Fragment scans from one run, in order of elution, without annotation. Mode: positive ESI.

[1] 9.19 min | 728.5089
(117.091; 1),(157.108; 1),(175.136; 1),(186.126; 1),(313.204; 1),(331.215; 1),(389.260; 2),(447.301; 1)
(505.346; 1),(563.392; 2),(621.425; 1),(622.431; 1),(679.475; 1),(724.980; 1),(725.485; 1),(728.509; 100)

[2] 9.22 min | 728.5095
(117.095; 1),(157.106; 1),(175.136; 1),(186.129; 1),(233.176; 1),(313.200; 1),(331.216; 1),(337.110; 1)
(389.258; 1),(447.301; 1),(505.341; 1),(563.386; 1),(621.428; 1),(679.469; 1),(725.482; 1),(728.508; 100)

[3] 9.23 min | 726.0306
(115.079; 15),(117.094; 34),(157.107; 20),(175.136; 44),(186.129; 24),(313.206; 24),(331.213; 19),(337.113; 100)
(338.112; 16),(389.260; 28),(390.265; 12),(447.296; 52),(448.304; 22),(505.344; 35),(563.384; 30),(621.431; 30)
(679.456; 28),(680.473; 12),(723.395; 38),(723.621; 18),(724.422; 25),(724.477; 58)

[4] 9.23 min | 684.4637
(249.007; 5),(255.160; 3),(295.015; 8),(337.112; 8),(338.117; 6),(339.118; 7),(365.143; 12),(366.144; 10)
(367.149; 8),(381.391; 6),(645.645; 6),(646.648; 3),(661.456; 5),(661.967; 4),(662.462; 3),(680.946; 10)
(681.457; 5),(684.464; 100)

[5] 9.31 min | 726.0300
(115.078; 10),(185.126; 13),(186.127; 13),(337.108; 34),(389.246; 11),(447.304; 21),(505.346; 18),(563.385; 19)
(667.337; 21),(668.337; 11),(679.475; 10),(723.405; 100),(723.533; 11),(724.408; 28)

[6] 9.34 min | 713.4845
(87.046; 2),(115.078; 6),(117.091; 2),(157.127; 2),(175.133; 2),(311.193; 1),(313.208; 2),(337.110; 5)
(365.140; 1),(387.243; 2),(389.259; 2),(445.286; 3),(447.302; 2),(505.343; 3),(563.384; 2),(621.430; 2)
(679.468; 2),(680.480; 1),(690.474; 3),(690.981; 2),(711.438; 4),(713.484; 100)

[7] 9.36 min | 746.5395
(115.077; 27),(117.093; 90),(157.105; 33),(157.125; 25),(175.137; 78),(186.128; 52),(233.179; 35),(313.205; 38)
(331.211; 30),(389.257; 63),(390.265; 23),(447.300; 100),(448.304; 25),(505.344; 74),(563.386; 90),(564.395; 25)
(621.431; 50),(622.428; 22),(679.473; 59),(680.474; 24),(737.521; 44),(738.517; 23)

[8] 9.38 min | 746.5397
(99.082; 23),(115.078; 22),(117.093; 79),(157.107; 30),(157.125; 27),(175.136; 73),(186.128; 43),(233.178; 30)
(313.205; 33),(331.214; 46),(389.257; 90),(447.299; 100),(448.303; 27),(505.343; 97),(506.345; 24),(563.386; 86)
(564.384; 23),(621.429; 66),(622.431; 25),(679.470; 48),(680.476; 25),(737.515; 42)

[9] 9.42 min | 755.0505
(115.078; 31),(117.094; 73),(157.125; 35),(175.136; 26),(186.126; 65),(215.148; 28),(235.164; 25),(244.170; 21)
(331.216; 29),(337.112; 25),(389.257; 70),(447.298; 86),(448.304; 40),(505.341; 73),(506.345; 23),(561.366; 22)
(563.381; 100),(564.388; 35),(621.432; 36),(679.465; 70),(737.508; 48),(753.497; 21)

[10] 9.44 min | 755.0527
(115.076; 91),(117.092; 94),(157.104; 51),(175.135; 51),(186.128; 62),(215.147; 28),(233.180; 39),(331.213; 41)
(337.107; 39),(371.243; 23),(387.246; 24),(389.257; 100),(429.293; 26),(447.300; 83),(505.339; 67),(561.364; 23)
(563.383; 66),(621.424; 69),(622.434; 34),(679.470; 63),(680.476; 27),(737.510; 56)

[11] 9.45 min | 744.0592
(115.078; 64),(117.093; 85),(157.106; 28),(157.124; 33),(175.135; 55),(186.126; 34),(313.204; 27),(331.215; 36)
(387.243; 37),(389.257; 83),(445.285; 41),(447.299; 100),(448.305; 26),(503.327; 34),(505.344; 92),(561.371; 31)
(563.384; 64),(564.389; 29),(621.429; 78),(679.470; 65),(737.517; 38),(742.506; 61)

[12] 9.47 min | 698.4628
(282.286; 4),(337.114; 3),(384.334; 5),(401.362; 4),(675.455; 4),(675.960; 5),(680.664; 6),(698.459; 100)

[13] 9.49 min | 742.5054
(99.082; 4),(115.078; 14),(117.093; 10),(175.135; 10),(185.119; 4),(331.212; 5),(387.237; 5),(389.257; 9)
(445.283; 7),(447.299; 9),(503.324; 6),(505.343; 9),(561.365; 6),(563.383; 10),(619.414; 5),(621.421; 11)
(677.461; 4),(679.466; 6),(720.002; 3),(735.498; 3),(737.516; 9),(742.504; 100)

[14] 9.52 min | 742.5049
(97.066; 2),(115.077; 12),(117.094; 5),(175.136; 4),(387.241; 3),(389.259; 4),(445.282; 6),(447.298; 7)
(448.300; 3),(503.329; 3),(505.344; 7),(561.369; 3),(563.381; 4),(619.405; 3),(621.430; 5),(677.462; 2)
(679.464; 4),(719.503; 3),(720.010; 2),(735.500; 3),(737.520; 3),(742.504; 100)

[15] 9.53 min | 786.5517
(59.053; 1),(99.081; 1),(117.093; 2),(157.125; 2),(175.136; 2),(184.071; 1),(186.128; 1),(244.170; 1)
(337.107; 1),(389.255; 2),(447.301; 1),(505.341; 1),(506.348; 1),(563.384; 1),(621.422; 1),(737.509; 1)
(786.551; 100)

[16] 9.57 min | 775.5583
(115.077; 29),(117.093; 74),(157.107; 21),(157.126; 19),(175.135; 59),(186.128; 27),(233.176; 33),(313.204; 26)
(331.213; 21),(389.258; 68),(447.299; 100),(448.302; 25),(503.325; 20),(505.342; 79),(506.344; 27),(563.385; 62)
(564.389; 22),(621.426; 60),(622.427; 23),(679.471; 52),(680.470; 22),(737.512; 38)

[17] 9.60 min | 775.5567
(115.077; 34),(117.093; 77),(157.106; 35),(157.123; 29),(175.135; 55),(186.126; 30),(233.179; 28),(331.213; 31)
(371.246; 19),(389.256; 86),(445.283; 21),(447.298; 100),(448.301; 25),(505.341; 74),(506.343; 21),(563.384; 73)
(564.386; 21),(621.426; 64),(622.428; 24),(679.470; 45),(680.473; 22),(737.510; 45)

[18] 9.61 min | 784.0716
(117.094; 43),(157.105; 40),(157.129; 36),(175.136; 55),(186.127; 52),(233.177; 34),(244.170; 19),(313.200; 22)
(331.220; 28),(337.113; 29),(389.258; 92),(429.289; 19),(447.299; 98),(448.304; 21),(505.340; 100),(506.346; 41)
(561.366; 19),(563.383; 58),(564.397; 19),(621.425; 58),(679.473; 56),(737.510; 56)

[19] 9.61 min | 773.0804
(99.083; 22),(115.077; 45),(117.093; 78),(157.107; 33),(157.124; 29),(175.136; 56),(186.127; 38),(233.178; 31)
(313.202; 21),(331.214; 35),(389.256; 96),(445.285; 24),(447.299; 100),(503.327; 22),(505.341; 88),(506.347; 22)
(561.368; 22),(563.385; 76),(564.389; 24),(621.428; 73),(679.470; 59),(737.511; 42)

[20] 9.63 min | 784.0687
(115.077; 45),(117.092; 91),(157.125; 54),(175.135; 86),(186.128; 68),(233.179; 50),(291.221; 41),(331.214; 36)
(371.248; 32),(387.239; 34),(389.257; 84),(447.301; 76),(448.300; 32),(503.322; 31),(505.348; 100),(506.344; 34)
(563.383; 92),(564.388; 38),(621.424; 70),(622.430; 42),(679.475; 74),(737.513; 84)

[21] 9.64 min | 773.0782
(115.077; 49),(117.093; 71),(157.105; 34),(175.135; 48),(186.127; 35),(233.179; 40),(313.203; 21),(331.214; 27)
(387.240; 27),(389.256; 86),(445.282; 31),(447.299; 100),(503.326; 34),(505.342; 85),(561.369; 34),(563.384; 77)
(564.386; 21),(621.426; 72),(679.467; 47),(737.509; 48),(738.511; 25),(771.526; 62)

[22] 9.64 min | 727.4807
(117.094; 6),(704.481; 5),(704.983; 6),(727.479; 100)

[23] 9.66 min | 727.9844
(337.113; 7),(704.470; 5),(704.984; 7),(725.498; 8),(727.984; 100)

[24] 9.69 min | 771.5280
(99.081; 6),(115.076; 10),(117.093; 16),(157.107; 5),(157.124; 7),(175.135; 10),(186.127; 5),(233.179; 6)
(313.202; 6),(331.216; 6),(387.242; 9),(389.260; 13),(447.300; 8),(503.328; 10),(505.341; 15),(506.345; 5)
(561.367; 7),(563.383; 12),(621.424; 13),(679.465; 8),(737.512; 10),(771.525; 100)

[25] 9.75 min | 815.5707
(99.081; 1),(157.104; 1),(157.123; 1),(175.135; 1),(186.129; 1),(215.148; 1),(337.112; 1),(389.257; 2)
(438.293; 1),(447.297; 2),(496.329; 1),(505.341; 2),(506.348; 1),(554.378; 1),(563.382; 1),(564.383; 1)
(621.432; 1),(679.477; 1),(680.485; 1),(738.512; 1),(795.545; 1),(815.569; 100)

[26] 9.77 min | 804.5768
(115.076; 30),(117.094; 71),(157.106; 33),(157.124; 40),(175.136; 67),(186.127; 43),(233.179; 39),(313.202; 30)
(331.211; 34),(387.239; 21),(389.255; 80),(447.300; 100),(448.304; 28),(505.342; 85),(563.383; 66),(564.390; 23)
(621.426; 79),(622.430; 25),(679.469; 81),(680.475; 27),(737.508; 52),(795.553; 41)

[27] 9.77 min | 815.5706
(115.076; 1),(117.094; 1),(157.119; 1),(175.135; 1),(186.125; 1),(331.208; 1),(337.113; 1),(389.260; 1)
(429.285; 1),(438.295; 1),(447.296; 1),(448.302; 1),(496.341; 1),(505.341; 2),(506.347; 1),(563.383; 2)
(564.388; 1),(621.426; 2),(679.470; 2),(737.513; 1),(795.551; 1),(815.569; 100)

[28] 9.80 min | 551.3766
(155.080; 5),(174.075; 14),(175.071; 5),(203.097; 8),(204.093; 8),(209.037; 4),(232.117; 12),(247.056; 5)
(249.061; 10),(251.059; 6),(265.062; 5),(296.259; 4),(307.106; 4),(324.228; 4),(365.145; 5),(405.192; 4)
(425.200; 3),(447.303; 4),(505.351; 4),(551.376; 100)

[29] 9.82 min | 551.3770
(155.080; 4),(174.076; 8),(203.096; 9),(204.100; 3),(207.018; 3),(209.035; 3),(232.115; 6),(233.115; 3)
(247.051; 3),(249.061; 6),(251.062; 3),(261.139; 4),(282.262; 3),(307.112; 3),(337.104; 3),(338.117; 3)
(365.147; 3),(423.187; 3),(505.328; 3),(539.279; 3),(549.351; 3),(551.377; 100)

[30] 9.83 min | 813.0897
(117.094; 59),(157.105; 41),(175.136; 54),(186.125; 51),(215.150; 32),(233.177; 42),(244.171; 30),(337.109; 60)
(371.249; 32),(389.254; 54),(445.278; 29),(447.299; 94),(448.299; 26),(505.340; 74),(563.385; 100),(564.392; 43)
(621.424; 75),(622.424; 31),(679.471; 79),(737.512; 53),(738.510; 32),(795.550; 51)

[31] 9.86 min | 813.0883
(87.046; 28),(115.077; 27),(117.095; 77),(157.103; 25),(157.129; 28),(175.135; 59),(186.126; 51),(291.222; 30)
(313.205; 30),(337.104; 73),(389.253; 64),(390.260; 25),(409.270; 28),(438.290; 24),(447.299; 55),(505.339; 57)
(563.386; 100),(621.427; 81),(679.474; 59),(680.466; 24),(737.513; 49),(795.554; 51)

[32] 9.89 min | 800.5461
(99.084; 7),(115.077; 16),(117.093; 20),(157.106; 9),(157.124; 9),(175.136; 16),(233.176; 9),(331.214; 8)
(371.248; 7),(387.248; 8),(389.256; 16),(447.297; 19),(503.322; 7),(505.340; 17),(563.382; 14),(564.387; 8)
(619.407; 8),(621.428; 12),(679.467; 17),(737.511; 15),(795.551; 10),(800.544; 100)

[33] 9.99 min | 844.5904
(117.094; 1),(157.106; 1),(157.123; 1),(175.134; 1),(186.126; 1),(215.143; 1),(233.173; 1),(331.222; 1)
(365.139; 1),(371.239; 1),(389.256; 2),(447.296; 2),(505.342; 1),(506.344; 1),(563.382; 1),(621.426; 1)
(622.433; 1),(679.472; 1),(737.516; 2),(738.512; 1),(796.542; 1),(844.590; 100)

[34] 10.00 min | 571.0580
(135.040; 1),(142.066; 1),(155.055; 1),(155.080; 2),(174.070; 3),(175.072; 2),(175.095; 2),(175.128; 2)
(203.095; 2),(204.096; 1),(232.115; 4),(233.115; 2),(247.050; 1),(249.066; 1),(305.099; 2),(337.111; 2)
(365.144; 2),(389.258; 3),(505.342; 2),(539.275; 1),(563.381; 2),(571.058; 100)

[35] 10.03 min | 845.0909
(115.077; 1),(117.092; 2),(157.103; 1),(175.134; 2),(186.128; 2),(233.177; 1),(313.199; 1),(331.216; 1)
(389.261; 1),(447.297; 2),(505.335; 2),(563.382; 2),(564.385; 1),(621.426; 1),(622.432; 1),(679.466; 1)
(737.511; 2),(795.543; 1),(842.594; 1),(843.578; 15),(845.090; 100)

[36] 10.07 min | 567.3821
(155.076; 33),(174.074; 100),(175.069; 43),(203.090; 24),(209.018; 21),(232.118; 46),(233.119; 25),(249.063; 39)
(251.058; 31),(261.138; 30),(282.282; 84),(283.283; 31),(310.317; 63),(331.213; 23),(389.257; 27),(409.270; 21)
(409.770; 31),(447.294; 20),(467.808; 21),(506.342; 24),(539.279; 21),(565.357; 23)

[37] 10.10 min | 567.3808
(117.090; 39),(155.083; 32),(175.067; 49),(204.093; 34),(232.117; 83),(249.061; 42),(261.136; 35),(282.282; 98)
(290.159; 32),(299.313; 52),(310.315; 100),(409.779; 44)

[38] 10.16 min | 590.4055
(155.076; 2),(174.073; 2),(175.068; 2),(175.139; 2),(203.091; 2),(209.032; 1),(233.123; 2),(249.064; 1)
(389.250; 2),(447.298; 2),(487.328; 1),(505.326; 1),(590.406; 100)

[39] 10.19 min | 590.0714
(115.076; 1),(155.078; 2),(174.074; 3),(183.073; 1),(203.094; 4),(204.091; 1),(209.033; 2),(232.117; 2)
(233.116; 2),(249.068; 1),(251.058; 1),(261.138; 1),(291.156; 1),(307.105; 1),(365.149; 1),(387.250; 1)
(389.252; 1),(423.187; 1),(505.344; 1),(524.353; 1),(563.382; 1),(590.069; 100)

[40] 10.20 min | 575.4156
(87.046; 31),(99.082; 38),(108.087; 100),(115.077; 36),(117.091; 56),(137.108; 26),(157.124; 39),(166.131; 18)
(175.136; 44),(233.176; 33),(313.203; 13),(331.210; 18),(387.241; 16),(389.254; 62),(390.255; 13),(429.286; 18)
(445.280; 14),(447.297; 73),(503.321; 18),(505.338; 56),(563.380; 43),(575.421; 33)

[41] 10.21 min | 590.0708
(99.083; 1),(155.080; 1),(174.074; 3),(175.071; 1),(175.135; 1),(203.094; 3),(204.091; 2),(209.032; 2)
(232.116; 3),(247.053; 1),(249.069; 2),(261.137; 2),(307.108; 1),(365.146; 1),(371.246; 1),(389.254; 1)
(438.289; 1),(447.300; 1),(505.337; 2),(539.280; 1),(563.383; 2),(590.070; 100)

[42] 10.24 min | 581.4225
(117.092; 35),(175.134; 27),(186.127; 24),(313.203; 26),(331.214; 36),(371.245; 41),(380.249; 71),(380.749; 22)
(389.256; 100),(409.272; 49),(409.774; 39),(438.292; 81),(438.793; 27),(447.299; 87),(448.305; 27),(467.312; 36)
(467.815; 28),(496.333; 38),(505.338; 39),(525.353; 22),(563.379; 24),(579.353; 29)

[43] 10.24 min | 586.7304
(117.092; 47),(155.078; 97),(174.074; 100),(175.075; 45),(203.097; 54),(232.114; 60),(261.140; 38),(313.203; 41)
(380.252; 46),(380.751; 51),(389.255; 76),(409.269; 67),(409.773; 49),(438.798; 58),(447.297; 92),(448.303; 59)
(467.311; 52),(467.819; 56),(487.835; 39),(505.337; 58),(558.018; 52),(563.384; 45)

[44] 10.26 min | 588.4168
(154.058; 30),(155.079; 84),(174.073; 77),(203.095; 95),(204.093; 35),(232.114; 100),(247.049; 35),(249.061; 50)
(261.138; 34),(262.135; 42),(307.114; 35),(329.174; 30),(331.214; 37),(423.194; 31),(447.301; 40),(467.311; 56)
(481.237; 33),(505.343; 38),(539.268; 31),(558.016; 76),(563.388; 31),(586.046; 48)

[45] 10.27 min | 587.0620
(117.095; 63),(155.081; 56),(174.073; 99),(175.074; 40),(203.099; 82),(232.117; 100),(247.051; 27),(249.068; 42)
(261.143; 42),(290.169; 38),(328.187; 32),(389.253; 56),(409.267; 47),(409.775; 27),(447.295; 51),(448.298; 32)
(481.233; 38),(482.238; 27),(505.339; 38),(539.278; 33),(558.011; 63),(563.371; 45)

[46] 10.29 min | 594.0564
(174.071; 7),(209.032; 6),(249.064; 4),(305.091; 5),(365.134; 5),(389.255; 8),(447.295; 6),(481.239; 4)
(505.339; 4),(506.347; 5),(561.359; 4),(563.377; 5),(564.392; 3),(590.078; 7),(590.404; 41),(590.738; 100)
(591.075; 64),(591.407; 25),(591.742; 6)

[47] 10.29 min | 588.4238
(117.092; 40),(155.078; 40),(157.125; 22),(174.072; 100),(203.091; 76),(204.089; 40),(207.012; 27),(232.117; 61)
(249.068; 29),(261.137; 31),(290.157; 26),(393.978; 22),(447.301; 20),(505.340; 40),(558.019; 79)

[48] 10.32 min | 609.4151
(117.093; 4),(174.070; 5),(609.416; 100)

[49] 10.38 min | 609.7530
(117.090; 1),(155.082; 1),(157.123; 1),(175.128; 1),(203.094; 1),(204.094; 2),(232.112; 2),(233.112; 2)
(249.066; 1),(307.106; 1),(365.149; 1),(371.238; 1),(389.261; 2),(438.292; 1),(438.793; 1),(447.292; 3)
(467.307; 1),(467.814; 1),(496.336; 1),(505.341; 3),(563.378; 2),(609.752; 100)

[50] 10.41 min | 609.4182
(115.076; 1),(117.095; 1),(155.079; 2),(174.073; 3),(175.069; 1),(203.094; 2),(204.097; 1),(232.117; 3)
(233.116; 1),(249.068; 1),(261.138; 1),(262.133; 1),(331.212; 1),(380.247; 1),(389.251; 1),(447.293; 2)
(467.317; 2),(481.234; 1),(496.340; 1),(505.348; 1),(563.382; 2),(609.417; 100)

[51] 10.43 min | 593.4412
(87.047; 35),(99.082; 33),(108.088; 100),(115.076; 33),(117.092; 81),(137.109; 49),(157.123; 56),(166.130; 33)
(175.134; 58),(186.126; 13),(195.150; 19),(233.178; 39),(255.161; 15),(313.200; 17),(371.246; 14),(389.255; 69)
(445.278; 18),(447.295; 90),(448.301; 14),(505.342; 48),(561.366; 13),(563.379; 36)

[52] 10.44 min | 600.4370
(117.093; 51),(175.134; 32),(186.126; 27),(233.177; 26),(313.201; 46),(331.215; 33),(342.224; 31),(351.226; 42)
(371.244; 30),(380.250; 85),(389.256; 100),(409.271; 78),(409.774; 37),(438.292; 83),(438.792; 30),(447.294; 73)
(467.313; 64),(467.814; 27),(496.333; 49),(505.341; 58),(525.358; 36),(563.382; 31)

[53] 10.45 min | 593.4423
(87.047; 35),(99.083; 43),(101.097; 15),(108.087; 100),(115.076; 45),(117.092; 72),(137.109; 41),(157.123; 59)
(166.129; 21),(175.135; 48),(186.125; 16),(195.152; 19),(233.178; 35),(313.202; 19),(331.216; 22),(371.244; 19)
(389.253; 47),(447.297; 64),(448.304; 18),(505.340; 65),(506.346; 14),(563.384; 45)

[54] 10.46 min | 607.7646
(117.093; 40),(154.057; 28),(155.081; 61),(174.075; 85),(175.135; 41),(203.094; 76),(204.091; 45),(232.116; 100)
(233.114; 43),(247.053; 27),(249.051; 26),(261.139; 66),(262.137; 35),(307.108; 25),(389.256; 47),(447.300; 71)
(467.315; 50),(496.332; 39),(505.335; 54),(539.281; 27),(563.380; 33),(564.386; 27)

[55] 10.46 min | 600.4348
(117.092; 56),(175.135; 40),(313.200; 34),(331.210; 34),(351.224; 40),(371.246; 32),(380.249; 57),(389.254; 74)
(409.270; 95),(409.775; 34),(429.285; 30),(438.290; 77),(438.791; 35),(447.296; 100),(467.312; 76),(467.816; 41)
(496.335; 43),(496.836; 29),(505.341; 57),(525.353; 30),(554.376; 30),(563.383; 39)

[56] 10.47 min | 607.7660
(117.093; 52),(154.057; 28),(155.081; 59),(174.073; 95),(175.072; 28),(175.139; 29),(183.079; 25),(203.095; 100)
(204.092; 26),(232.115; 64),(233.114; 55),(249.063; 36),(261.136; 43),(307.108; 34),(365.152; 31),(380.246; 40)
(389.253; 49),(409.270; 36),(438.286; 32),(447.293; 42),(505.337; 44),(563.386; 37)

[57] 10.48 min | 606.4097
(117.091; 60),(155.079; 60),(174.073; 100),(175.070; 31),(175.137; 27),(203.094; 38),(204.092; 28),(232.117; 55)
(249.063; 36),(261.134; 40),(262.134; 29),(389.252; 83),(409.269; 58),(409.770; 39),(438.294; 38),(438.792; 65)
(447.297; 60),(448.303; 28),(467.320; 35),(468.317; 29),(505.343; 49),(563.384; 48)

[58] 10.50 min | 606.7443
(117.092; 89),(155.080; 44),(156.083; 35),(174.073; 100),(175.073; 40),(175.137; 35),(203.095; 80),(204.091; 37)
(232.119; 41),(233.112; 63),(249.062; 33),(261.139; 33),(290.158; 34),(313.196; 33),(380.246; 29),(389.248; 29)
(409.275; 43),(409.771; 48),(438.290; 29),(447.295; 56),(505.335; 42),(563.381; 62)

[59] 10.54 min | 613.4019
(87.044; 4),(99.080; 6),(108.089; 7),(115.078; 6),(117.094; 11),(157.124; 8),(174.078; 7),(175.137; 9)
(203.095; 5),(233.179; 5),(389.254; 4),(447.294; 6),(487.327; 4),(503.330; 5),(505.338; 5),(563.377; 5)
(609.427; 5),(609.752; 54),(610.088; 100),(610.421; 55),(610.760; 15),(611.095; 5)

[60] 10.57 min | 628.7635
(115.078; 1),(117.093; 2),(157.104; 2),(174.073; 3),(175.136; 2),(203.094; 5),(233.116; 4),(261.140; 3)
(380.243; 2),(389.257; 3),(409.270; 3),(438.288; 2),(447.297; 3),(457.193; 1),(467.311; 2),(496.337; 2)
(505.333; 2),(525.853; 1),(545.374; 2),(621.419; 2),(628.763; 100)

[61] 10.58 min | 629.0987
(99.084; 1),(117.094; 3),(175.135; 2),(203.091; 2),(232.118; 2),(262.137; 2),(286.885; 2),(365.142; 2)
(380.251; 1),(389.257; 2),(409.268; 2),(438.288; 2),(445.284; 1),(447.296; 3),(467.815; 1),(496.332; 3)
(505.345; 1),(525.352; 1),(554.373; 1),(563.386; 2),(621.430; 3),(629.098; 100)

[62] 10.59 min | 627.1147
(115.077; 6),(117.091; 6),(155.081; 7),(174.072; 9),(203.094; 11),(232.115; 12),(233.117; 6),(261.132; 9)
(371.244; 8),(389.255; 11),(409.271; 5),(447.290; 11),(467.320; 6),(496.338; 5),(505.344; 7),(542.014; 10)
(560.026; 6),(621.427; 7),(623.041; 13),(624.037; 100),(624.388; 7),(625.036; 14)

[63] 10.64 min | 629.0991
(117.094; 1),(174.073; 1),(175.071; 1),(203.094; 2),(232.118; 1),(249.063; 1),(261.136; 1),(313.200; 1)
(351.228; 1),(389.253; 2),(409.270; 2),(409.768; 1),(438.294; 2),(447.298; 2),(467.317; 2),(467.815; 1)
(496.339; 1),(505.338; 2),(525.355; 1),(563.384; 2),(621.423; 2),(629.099; 100)

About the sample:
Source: Homo sapiens
Acquired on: maXis
Preparation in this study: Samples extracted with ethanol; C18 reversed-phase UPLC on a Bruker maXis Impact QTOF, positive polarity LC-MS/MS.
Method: C18 RP-UPLC maXis Impact positive mode
Clinical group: healthy late preterm infant
Material: skin swab
Accession: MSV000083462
